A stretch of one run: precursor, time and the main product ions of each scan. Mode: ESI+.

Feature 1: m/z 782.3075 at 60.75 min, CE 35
274.1400/0.098,277.1583/0.044,278.2556/0.025
285.1075/0.034,302.1462/0.109,303.2236/0.065
304.0933/0.026,359.2352/0.142,360.2745/0.077
361.2283/0.038,377.1280/0.195,378.1848/0.148
379.2422/0.066,493.4002/0.026,506.1993/0.172
507.3714/0.191,508.3301/0.130,509.4257/0.034
510.4159/0.067,511.4155/0.032,525.2648/0.269
526.3504/0.289,527.3044/0.164,578.3240/0.027
579.2465/0.051,580.3374/0.031,635.2446/0.028
636.4039/0.093,637.4870/0.095,653.4246/0.228
654.4205/1.000,655.4562/0.924,708.2957/0.067
709.3138/0.050,765.6515/0.243,766.4738/0.227

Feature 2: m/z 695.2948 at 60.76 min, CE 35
232.9579/0.024,273.1063/0.038,274.0615/0.066
275.3073/0.024,298.2718/0.020,308.1883/0.026
316.2671/0.063,344.3532/0.029,355.3640/0.022
383.2546/0.026,403.2002/0.041,404.2814/0.098
427.2450/0.027,455.4150/0.022,473.3381/0.121
491.3907/0.029,530.3716/0.274,548.3254/0.110
549.4686/0.024,633.4550/0.034,659.2791/0.040
677.3342/1.000

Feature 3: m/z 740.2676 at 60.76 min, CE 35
341.3110/0.040,369.2010/0.026,376.3577/0.023
387.0368/0.020,397.0535/0.042,405.2820/0.041
415.3710/0.036,418.1047/0.024,433.0704/0.129
465.1832/0.031,482.2865/0.029,508.2255/0.021
562.6907/0.024,564.3542/0.063,565.4821/0.056
566.3423/0.032,570.1871/0.024,574.7839/0.034
575.4215/0.056,592.4105/0.114,593.4166/1.000
610.3016/0.423,611.4152/0.636,647.4153/0.066
665.3670/0.276,695.6618/0.073,696.6876/0.034
703.4819/0.038,704.3141/0.048,721.5737/0.158
722.3720/0.330,726.3686/0.027

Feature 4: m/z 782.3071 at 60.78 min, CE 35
257.1994/0.029,274.1516/0.071,277.2492/0.055
278.2562/0.034,285.1445/0.027,286.2216/0.025
302.0466/0.038,303.1446/0.040,304.1834/0.041
359.1953/0.115,360.2564/0.057,377.1551/0.132
378.2335/0.076,379.2411/0.045,431.3265/0.029
506.2462/0.141,507.2768/0.152,508.3340/0.083
509.3087/0.022,510.2192/0.044,511.2855/0.025
525.2682/0.142,526.3789/0.337,527.4139/0.199
578.3660/0.024,579.3388/0.034,580.4203/0.051
636.4373/0.075,637.3694/0.079,653.4148/0.168
654.4124/1.000,655.4577/0.836,708.4539/0.025
709.4794/0.045,765.3903/0.277,766.4818/0.235

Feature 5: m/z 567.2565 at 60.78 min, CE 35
191.1113/0.036,247.2527/0.042,259.2185/0.061
260.1693/0.022,261.2741/0.028,271.2007/0.035
272.1410/0.039,273.0836/0.041,274.2814/0.024
291.1614/0.037,317.2242/0.021,320.2363/0.063
334.2097/0.024,387.4572/0.032,388.4517/0.072
401.1740/0.074,402.2943/0.034,404.3978/0.031
419.2559/0.267,420.3695/0.142,436.2023/0.022
437.2787/0.385,438.3306/0.124,473.2579/0.072
474.3153/0.042,491.2930/0.105,503.1184/0.027
530.3649/0.043,531.3619/0.029,548.3211/1.000
549.3100/0.579

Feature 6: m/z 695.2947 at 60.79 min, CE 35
228.0060/0.027,233.1203/0.027,273.0279/0.036
274.2187/0.075,308.2124/0.029,316.1870/0.077
344.1711/0.048,383.1787/0.049,403.2358/0.068
404.3325/0.068,427.4595/0.023,473.3709/0.146
491.3703/0.029,530.4005/0.236,548.2273/0.153
631.3229/0.047,633.4649/0.034,659.1310/0.026
660.3052/0.023,677.4244/1.000

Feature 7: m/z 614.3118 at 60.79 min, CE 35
257.2218/0.030,303.3762/0.053,376.9683/0.044
381.3855/0.030,435.1781/0.126,437.9202/0.048
441.8385/0.033,447.3754/0.034,449.3454/0.028
452.3663/0.042,453.3530/0.099,467.3564/0.725
483.3419/0.028,484.3522/0.027,485.3669/0.190
486.4623/0.034,511.2824/0.028,537.3277/0.034
539.3384/0.086,540.9016/0.043,541.5198/0.041
545.4240/0.034,550.4091/0.051,559.3703/0.038
563.7344/0.082,564.4461/0.388,570.3262/0.052
571.3243/0.050,573.7928/0.035,578.4100/0.082
581.2902/0.267,582.4430/0.277,595.3143/0.301
596.2839/1.000,597.3380/0.060,604.8598/0.102

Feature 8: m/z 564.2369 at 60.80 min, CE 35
241.0724/0.021,257.1517/0.151,274.2104/0.023
289.1886/0.036,332.2098/0.022,341.3060/0.167
386.3605/0.072,417.2982/0.125,418.2029/0.031
435.2451/1.000,461.3159/0.036,489.4042/0.301
518.1768/0.025,536.3983/0.021,545.7560/0.101
546.3856/0.335,547.4153/0.059

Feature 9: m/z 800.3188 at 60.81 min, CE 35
568.3754/0.020,576.9547/0.022,593.5026/0.052
594.6013/0.066,595.3681/0.040,596.3073/0.073
651.3971/0.037,652.4138/0.088,653.3951/0.525
669.3231/0.042,670.3794/0.282,671.3731/0.524
707.5843/0.021,725.3525/0.043,764.2889/0.030
781.2620/0.055,782.4751/1.000

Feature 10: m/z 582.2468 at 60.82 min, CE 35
177.0460/0.023,179.0164/0.029,231.1359/0.031
257.2075/0.025,269.1366/0.021,275.2031/0.069
276.2344/0.020,306.0914/0.084,308.1564/0.085
323.9331/0.085,325.3151/0.022,350.4343/0.024
417.2511/0.020,418.3591/0.022,435.2372/0.435
436.3572/0.191,445.3594/0.030,453.2364/0.261
454.3057/0.088,479.2792/0.032,480.3240/0.021
489.2823/0.097,490.2634/0.030,507.2987/0.340
508.3418/0.112,509.7641/0.021,520.3157/0.030
537.2526/0.029,538.3526/0.072,539.2653/0.068
546.3398/0.042,564.3693/1.000,565.3611/0.597
566.5236/0.082

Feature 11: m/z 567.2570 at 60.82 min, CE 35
179.0465/0.026,191.0871/0.041,247.2725/0.024
259.2691/0.104,261.1649/0.045,271.1559/0.027
272.1759/0.045,273.1743/0.052,274.1413/0.053
275.2956/0.032,302.1150/0.028,316.2416/0.033
317.2122/0.033,320.1792/0.055,321.3167/0.026
370.2273/0.029,387.2692/0.041,388.3730/0.093
389.1838/0.047,401.3013/0.100,402.3461/0.075
404.3596/0.044,405.3822/0.032,419.3069/0.319
420.2807/0.172,437.2863/0.362,438.4164/0.118
473.2866/0.073,474.3782/0.059,491.3539/0.138
492.4059/0.043,493.1308/0.024,505.3116/0.045
530.3316/0.029,548.2825/0.980,549.3808/1.000

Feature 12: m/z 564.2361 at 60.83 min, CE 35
241.0076/0.021,257.2581/0.136,274.0878/0.039
289.2498/0.042,332.3213/0.020,341.2028/0.184
384.2540/0.034,386.2269/0.165,391.4728/0.029
417.1700/0.118,418.3222/0.021,434.6874/0.096
435.2952/1.000,443.3926/0.032,461.3989/0.036
489.3113/0.308,519.3378/0.025,520.4494/0.030
528.4090/0.021,546.2444/0.637,547.3445/0.060

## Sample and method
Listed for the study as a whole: Petroselinum crispum, blank sample
Instrument: LTQ-FT (Thermo Fisher Scientific)
Run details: cultivar: Paramount; organism: Petroselinum crispum; treatment: cultivation shelf grown; tissue: root
Data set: LC-MS analysis of parsley
